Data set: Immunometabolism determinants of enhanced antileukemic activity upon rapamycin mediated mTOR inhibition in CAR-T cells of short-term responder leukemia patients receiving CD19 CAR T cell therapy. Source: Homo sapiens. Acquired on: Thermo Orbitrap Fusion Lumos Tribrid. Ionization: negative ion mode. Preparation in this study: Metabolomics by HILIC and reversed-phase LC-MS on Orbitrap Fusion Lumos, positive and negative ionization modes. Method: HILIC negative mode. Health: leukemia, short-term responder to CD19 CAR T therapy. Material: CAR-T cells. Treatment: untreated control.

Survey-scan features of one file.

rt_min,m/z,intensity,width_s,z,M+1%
12.47,241.0120,1.3e5,4,-,-
12.47,273.0381,5.2e4,8,-,-
12.48,96.9658,2.9e5,3,-,-
12.48,610.8006,2.4e5,11,-,-
12.48,586.8552,8.6e4,9,-,-
12.48,194.9601,8.5e4,16,-,-
12.50,176.9270,8.7e4,15,-,-
12.52,96.9666,2.8e5,3,-,-
12.54,73.0295,5.8e5,2,-,-
12.54,78.9560,9.2e4,6,-,-
12.55,510.8595,2.5e5,15,-,-
12.55,316.8692,1.5e5,11,-,-
12.55,436.8282,1.3e5,15,-,-
12.55,446.8204,1.0e5,20,-,-
12.55,291.0835,9.6e4,4,-,-
12.55,608.8372,8.6e4,15,-,-
12.55,376.9268,6.0e4,14,-,-
12.55,196.9856,4.8e4,4,-,-
12.56,78.9618,1.7e5,5,-,-
12.56,312.9426,1.2e5,11,-,-
12.56,296.8949,9.8e4,22,-,-
12.56,131.0349,5.2e4,2,-,-
12.56,116.9830,5.1e4,21,-,-
12.57,113.0214,3.2e5,6,-,-
12.57,88.0405,1.3e5,5,-,-
12.57,304.0611,1.1e5,7,-,-
12.57,534.8054,8.7e4,16,-,-
12.57,402.0381,6.1e4,5,-,-
12.57,279.0147,5.6e4,5,-,-
12.57,432.8568,5.5e4,15,-,-
12.58,101.0245,1.8e5,4,-,-
12.58,300.0492,1.0e5,8,-,-
12.58,271.0461,5.5e4,4,-,-
12.58,624.8027,4.7e4,14,-,-
12.59,115.0401,2.4e5,27,1,6
12.59,251.9892,6.6e4,11,-,-
12.59,258.0385,6.3e4,4,-,-
12.59,364.9447,4.9e4,7,-,-
12.59,226.9869,4.8e4,5,-,-
12.60,155.0018,5.2e5,3,1,4
12.60,75.0088,3.2e5,14,-,-
12.60,230.0072,1.3e5,10,-,-
12.60,321.0877,6.9e4,5,-,-
12.60,630.8187,6.5e4,14,-,-
12.60,444.8199,6.1e4,14,-,-
12.60,246.9681,4.4e4,8,-,-
12.61,117.0194,2.9e5,4,-,-
12.61,133.0143,2.9e5,7,-,-
12.61,266.9677,2.7e5,6,-,-
12.61,116.9286,1.8e5,7,-,-
12.61,316.9675,9.5e4,16,-,-
12.61,442.0037,7.7e4,6,-,-
12.61,232.9025,6.4e4,20,-,-
12.61,352.8905,5.9e4,13,-,-
12.62,121.0296,2.2e5,79,-,-
12.62,212.9711,1.4e5,4,-,-
12.62,191.0118,1.2e5,11,-,-
12.62,285.0730,9.7e4,4,-,-
12.62,335.8796,6.6e4,17,-,-
12.62,225.0994,5.2e4,5,-,-
12.62,88.0484,4.7e4,22,-,-
12.63,155.0018,5.9e5,9,-,-
12.63,420.0219,3.3e5,7,1,10
12.63,85.0044,2.4e5,12,-,-
12.63,303.0835,1.7e5,4,-,-
12.63,330.8705,1.4e5,21,-,-
12.63,428.8477,1.2e5,15,-,-
12.63,394.8465,1.1e5,13,-,-
12.63,401.0606,8.7e4,4,-,-
12.63,131.0350,6.3e4,5,-,-
12.63,296.8695,5.9e4,14,-,-
12.64,113.0215,3.2e5,3,-,-
12.64,460.0280,2.1e5,5,1,15
12.64,532.8415,1.6e5,13,-,-
12.64,255.9129,9.9e4,15,-,-
12.64,526.8250,8.6e4,20,-,-
12.64,312.8600,7.6e4,17,-,-
12.64,256.9100,7.5e4,14,-,-
12.64,158.9392,4.9e4,15,-,-
12.64,158.0096,4.9e4,5,-,-
12.64,195.0309,4.6e4,10,-,-
12.65,114.0277,4.5e5,11,-,-
12.65,117.0194,3.1e5,2,-,-
12.65,195.0364,1.3e5,22,-,-
12.65,318.8769,9.2e4,20,-,-
12.65,482.0099,8.0e4,6,-,-
12.65,348.8434,5.6e4,21,-,-
12.66,289.0678,3.4e5,4,1,12
12.66,314.8804,2.2e5,14,-,-
12.66,271.0573,2.0e5,4,1,14
12.66,387.0449,7.2e4,4,-,-
12.66,356.8617,6.7e4,12,-,-
12.67,75.0088,3.2e5,17,-,-
12.67,166.9752,2.6e5,7,-,-
12.67,434.8645,2.4e5,16,-,-
12.67,264.9521,4.5e4,6,-,-
12.68,96.9732,1.5e5,7,-,-
12.68,356.9997,1.4e5,8,-,-
12.69,259.0225,5.1e5,9,1,7
12.69,88.9881,2.1e5,2,-,-
12.69,540.0544,7.7e4,5,-,-
12.70,274.1046,2.6e5,4,1,8
12.70,276.8953,7.2e4,18,-,-
12.72,336.8875,5.2e5,18,-,-
12.72,456.8465,9.6e4,15,-,-
12.72,252.9521,9.4e4,5,-,-
12.72,325.0349,8.9e4,4,-,-
12.72,450.8300,7.4e4,15,-,-
12.72,212.9105,6.3e4,69,-,-
12.72,243.8637,5.4e4,19,-,-
12.72,387.0104,5.0e4,9,-,-
12.73,298.9316,8.8e4,16,-,-
12.74,113.0214,3.2e5,43,-,-
12.74,88.9881,1.9e5,2,-,-
12.74,119.0171,1.7e5,6,-,-
12.74,191.0100,9.7e4,17,-,-
12.74,232.9525,5.0e4,6,-,-
12.75,96.9745,1.3e5,25,-,-
12.75,726.0342,4.5e4,3,-,-
12.76,302.5338,1.7e5,3,2,22
12.76,628.0572,8.3e4,4,-,-
12.76,131.0351,7.6e4,11,-,-
12.76,290.9679,5.4e4,5,-,-
12.77,131.0827,2.2e5,3,-,-
12.77,96.9755,1.1e5,7,-,-
12.78,85.0044,1.8e5,6,-,-
12.80,289.0331,3.7e5,9,1,9
12.80,131.0827,2.6e5,3,-,-
12.80,116.9286,2.4e5,56,-,-
12.80,101.0245,1.8e5,6,-,-
12.80,445.0536,1.6e5,4,1,14
12.80,234.9138,1.3e5,15,-,-
12.80,467.0353,1.2e5,6,-,-
12.80,265.9290,1.0e5,15,-,-
12.80,304.0789,6.9e4,4,-,-
12.80,203.0672,5.1e4,4,-,-
12.81,88.9881,2.0e5,6,-,-
12.81,293.0634,1.7e5,6,-,-
12.81,613.1413,1.2e5,3,1,18
12.81,96.9733,9.7e4,4,-,-
12.81,391.0406,9.4e4,6,-,-
12.81,255.1076,7.7e4,7,-,-
12.81,489.0173,6.0e4,8,-,-
12.81,175.9466,5.3e4,20,-,-
12.82,155.0018,5.4e5,4,-,-
12.82,198.9833,2.1e5,16,-,-
12.82,271.0815,1.7e5,7,-,-
12.82,252.9244,1.1e5,13,-,-
12.82,96.9757,1.1e5,5,-,-
12.82,184.9858,8.8e4,6,-,-
12.82,78.9617,8.1e4,10,-,-
12.82,246.9502,7.3e4,11,-,-
12.82,112.9374,6.7e4,4,-,-
12.82,204.0149,5.3e4,5,-,-
12.82,369.0585,5.2e4,6,-,-
12.83,240.0515,7.8e4,4,-,-
12.84,320.0625,5.5e5,4,1,12
12.84,302.0519,3.1e5,4,1,13
12.84,337.0827,2.0e5,3,1,12
12.85,196.9761,3.5e5,6,-,-
12.85,145.0983,1.9e5,10,1,10
12.85,189.0519,7.5e4,3,-,-
12.85,110.0248,7.2e4,35,-,-
12.85,131.0827,2.7e5,10,-,-
12.85,98.9643,1.4e5,2,-,-
12.89,254.9039,2.6e5,5,-,-
12.89,97.9594,2.4e5,5,-,-
12.89,85.0044,2.0e5,5,-,-
12.89,275.0886,1.9e5,6,1,15
12.89,418.0301,1.5e5,5,1,13
12.89,252.9425,8.1e4,4,-,-
12.89,176.9170,7.3e4,3,-,-
12.89,178.9633,6.8e4,4,-,-
12.89,336.8587,5.9e4,3,-,-
12.89,292.9050,5.8e4,4,-,-
12.89,399.0830,5.7e4,8,-,-
12.89,369.0391,5.6e4,3,-,-
12.89,330.8607,5.3e4,4,-,-
12.89,254.9495,4.8e4,4,-,-
12.90,216.9190,5.9e5,5,-,-
12.90,155.0018,5.3e5,6,-,-
12.90,79.9574,2.3e5,5,-,-
12.90,314.8960,1.7e5,6,-,-
12.90,265.9195,1.5e5,6,1,12
12.90,288.9872,9.6e4,3,-,-
12.90,293.0124,9.3e4,3,-,-
12.90,587.0306,8.9e4,4,1,15
12.90,336.8683,7.9e4,3,-,-
12.90,195.9268,7.4e4,3,-,-
12.90,131.0350,6.5e4,4,-,-
12.90,218.9051,6.4e4,4,-,-
12.90,272.9145,6.2e4,4,-,-
12.90,685.0044,5.4e4,4,-,-
12.90,252.9149,4.6e4,7,-,-
12.90,200.9449,4.6e4,6,-,-
12.91,336.8780,1.3e5,6,-,-
12.91,212.9806,9.3e4,4,-,-
12.91,238.9009,8.6e4,8,-,-
12.95,354.0616,3.3e5,5,1,13
12.96,210.0286,6.2e4,8,-,-
12.96,261.0729,6.2e4,5,-,-
12.96,434.8643,1.1e5,15,-,-
12.97,96.9756,1.2e5,4,-,-
12.97,131.0350,7.5e4,4,-,-
12.98,314.8802,4.8e4,8,-,-
12.99,338.0665,5.1e5,4,1,10
12.99,254.9133,3.7e5,15,-,-
12.99,236.9028,7.9e4,13,-,-
13.01,114.0277,3.6e5,16,-,-
13.01,115.0037,2.7e5,4,-,-
13.01,247.0573,1.3e5,5,-,-
13.01,229.0467,7.7e4,5,-,-
13.02,231.9785,1.4e5,104,-,-
13.02,298.9317,1.1e5,32,-,-
13.02,96.9714,6.5e4,8,-,-
13.03,336.8876,3.4e5,21,-,-
13.03,98.9720,1.9e5,47,-,-
13.03,265.9289,9.3e4,24,-,-
13.03,456.8464,7.0e4,17,-,-
13.04,96.9731,7.8e4,12,-,-
13.05,131.0350,8.5e4,5,-,-
13.06,191.0099,7.4e4,26,-,-
13.06,98.9739,6.3e4,22,-,-
13.07,96.9758,1.4e5,11,-,-
13.07,318.8769,7.3e4,22,-,-
13.08,178.9728,4.5e5,61,-,-
13.08,88.9881,2.1e5,39,-,-
13.08,260.9758,8.8e4,66,-,-
13.08,450.8296,5.7e4,19,-,-
13.10,115.0401,2.2e5,19,1,7
13.11,246.9502,6.9e4,26,-,-
13.12,239.0167,2.5e5,11,1,7
13.12,198.9833,2.1e5,28,-,-
13.12,258.9501,4.4e4,27,-,-
13.13,146.0459,1.6e5,32,-,-
13.13,175.9465,5.8e4,28,-,-
13.16,252.9244,1.8e5,28,-,-
13.16,131.0350,9.3e4,7,-,-
13.16,236.9483,7.0e4,125,-,-
13.16,176.9431,5.7e4,30,-,-
13.18,237.0915,8.0e4,53,-,-
13.18,238.9106,5.3e4,32,-,-
13.19,234.9138,1.8e5,26,-,-
13.19,579.0280,5.0e4,4,-,-
13.20,132.0303,1.9e5,14,-,-
13.20,274.9044,7.4e4,37,-,-
13.20,115.0037,3.0e5,5,-,-
13.20,425.0810,2.2e5,7,1,15
13.20,191.0117,6.2e4,21,-,-
13.23,280.0357,2.6e5,24,-,-
13.25,242.0800,5.3e5,33,1,7
13.25,129.0558,1.6e5,57,-,-
13.26,156.9976,9.4e4,143,-,-
13.26,611.1456,6.2e4,7,1,26
13.26,202.9456,5.7e4,28,-,-
13.27,115.0037,3.0e5,3,1,6
13.27,134.0177,1.3e5,36,-,-
13.28,168.0432,4.2e5,33,-,-
13.28,115.0401,2.3e5,4,-,-
13.28,96.9728,8.1e4,12,-,-
13.30,399.9947,6.2e4,20,-,-
13.30,263.9400,5.8e4,39,-,-
13.32,368.8248,4.8e4,33,-,-
13.33,154.0623,1.2e5,34,-,-
13.35,101.0245,2.1e5,39,-,-
13.39,129.0557,1.6e5,2,-,-
13.43,115.0401,2.3e5,7,-,-
13.43,161.0456,9.9e4,73,-,-
13.43,127.0765,6.4e4,51,-,-
13.43,175.0612,4.8e4,58,-,-
13.43,166.9838,4.4e4,89,-,-
13.44,171.0663,2.2e5,55,1,11
13.44,121.0295,2.2e5,6,-,-
13.45,94.9806,1.8e5,3,-,-
13.45,72.9931,1.8e5,58,-,-
13.45,159.0663,5.1e4,121,-,-
13.46,196.9943,1.1e5,71,-,-
13.49,129.0557,1.7e5,6,-,-
13.50,202.0266,4.6e5,25,-,-
13.50,203.0231,3.0e5,25,1,8
13.50,238.9813,1.9e5,21,1,13
13.50,359.0150,7.3e4,94,-,-
13.50,342.9665,5.1e4,25,-,-
13.51,117.0194,4.5e5,57,-,-
13.51,119.0170,1.9e5,133,-,-
13.51,165.0193,1.3e5,68,1,11
13.51,336.9499,5.3e4,41,-,-
13.52,236.9923,1.6e5,26,-,-
13.53,115.0401,2.4e5,10,-,-
13.53,101.0244,1.9e5,6,-,-
13.53,260.9632,1.5e5,28,1,15
13.53,283.0286,1.3e5,28,1,18
13.53,178.9602,1.0e5,25,1,14
13.53,173.9575,8.2e4,108,-,-
13.53,258.9265,4.7e4,17,-,-
13.55,154.9474,1.3e5,114,-,-
13.55,203.0296,4.5e4,22,-,-
13.55,298.9192,5.2e4,23,-,-
13.56,121.0295,2.3e5,9,-,-
13.56,131.0350,1.3e5,21,-,-
13.57,184.0102,1.0e5,6,-,-
13.58,129.0557,1.8e5,5,-,-
13.62,254.9486,7.3e4,24,-,-
13.63,96.9761,1.1e5,3,-,-
13.64,101.0244,1.9e5,8,-,-
13.65,132.8679,2.5e5,83,-,-
13.66,121.0295,2.3e5,3,-,-
13.66,131.0350,1.3e5,12,-,-
13.66,88.9881,1.1e5,12,-,-
13.67,129.0557,1.6e5,5,1,8
13.71,129.0557,1.8e5,2,1,8
13.71,96.9761,9.8e4,3,-,-
13.73,237.8712,7.0e4,84,-,-
13.74,121.0444,1.3e5,81,-,-
13.74,88.9881,9.7e4,2,-,-
13.74,238.8701,7.6e4,69,-,-
13.75,129.0557,1.8e5,3,-,-
13.75,240.8708,1.1e5,79,-,-
13.76,121.0295,2.3e5,9,-,-
13.77,101.0244,1.9e5,5,-,-
13.77,72.9931,1.4e5,14,-,-
13.79,88.9881,1.0e5,74,-,-
13.79,234.8722,6.7e4,74,-,-
13.82,129.0557,1.7e5,6,-,-
13.82,308.8872,5.6e4,94,-,-
13.86,210.9100,3.2e5,102,-,-
13.86,242.8729,4.6e4,69,-,-
13.89,87.0088,1.8e5,11,-,-
13.90,121.0295,2.4e5,8,-,-
13.93,94.9806,1.6e5,4,-,-
13.97,101.0244,1.9e5,9,-,-
13.97,94.9807,1.6e5,3,-,-
13.98,132.8679,2.4e5,8,-,-
13.99,233.9785,1.7e5,92,-,-
14.00,129.0557,1.9e5,10,-,-
14.01,254.9591,2.4e5,126,-,-
14.01,215.9600,3.0e5,88,-,-
14.01,94.9806,1.6e5,2,-,-
14.05,218.0064,1.9e5,106,-,-
14.05,230.9802,1.6e5,91,-,-
14.07,94.9807,1.6e5,4,-,-
14.09,101.0244,2.0e5,14,-,-
14.09,374.9167,6.1e4,82,-,-
14.10,368.8997,8.1e4,79,-,-
14.10,220.9959,6.4e4,104,-,-
14.10,292.9138,1.8e5,125,-,-
14.12,96.9762,1.0e5,5,-,-
14.13,75.0088,4.2e5,75,-,-
14.15,94.9807,1.6e5,7,-,-
14.23,119.0350,5.6e5,13,-,-
14.25,268.9421,4.6e5,85,-,-
14.25,208.9210,6.9e4,89,-,-
14.27,133.0143,3.3e5,12,-,-
14.30,101.0244,2.0e5,6,-,-
14.31,94.9807,1.4e5,3,-,-
14.35,105.0194,4.5e4,120,-,-
14.37,94.9807,1.4e5,5,-,-
14.38,75.0089,3.9e5,4,-,-
14.38,132.8679,1.9e5,20,-,-
14.38,240.9696,1.7e5,34,1,6
14.38,244.9653,6.5e4,34,-,-
14.40,101.0244,2.1e5,5,-,-
14.42,129.0557,2.0e5,27,-,-
14.45,133.0143,3.0e5,7,-,-
14.46,96.9762,1.0e5,3,-,-
14.50,121.0295,2.4e5,33,-,-
14.52,129.0557,2.1e5,4,-,-
14.55,94.9806,1.4e5,11,-,-
14.56,131.0350,9.9e4,34,-,-
14.57,133.0142,2.8e5,3,-,-
14.57,101.0244,2.1e5,7,-,-
14.63,314.9787,1.3e5,84,-,-
14.64,133.0142,2.7e5,11,-,-
14.66,96.9761,1.4e5,3,-,-
14.68,127.0013,1.2e5,35,-,-
14.69,143.0714,1.3e5,152,-,-
14.69,202.9874,5.3e4,91,-,-
14.70,390.9649,1.0e5,69,1,14
14.70,185.1184,6.2e4,188,-,-
14.71,129.0557,2.2e5,15,-,-
14.72,94.9806,1.4e5,7,-,-
14.74,96.9762,1.4e5,8,-,-
14.75,101.0244,2.0e5,2,-,-
14.76,170.8333,2.5e5,2,-,-
14.76,168.8363,1.7e5,2,-,-
14.76,172.8306,1.6e5,2,-,-
14.76,130.9573,6.8e4,99,-,-
14.76,174.8287,5.1e4,4,-,-
14.78,247.9564,4.4e4,50,-,-
14.79,101.0244,2.1e5,9,-,-
14.82,115.0401,3.0e5,86,-,-
14.82,133.0142,2.4e5,4,-,-
14.82,276.9404,1.3e5,122,-,-
14.82,122.0248,7.5e4,130,-,-
14.82,117.0557,6.9e4,128,-,-
14.82,269.2122,4.8e4,81,-,-
14.83,132.8679,2.5e5,28,-,-
14.83,136.8629,8.1e4,139,-,-
14.85,157.0871,1.1e5,186,-,-
14.87,325.1845,1.9e5,51,-,-
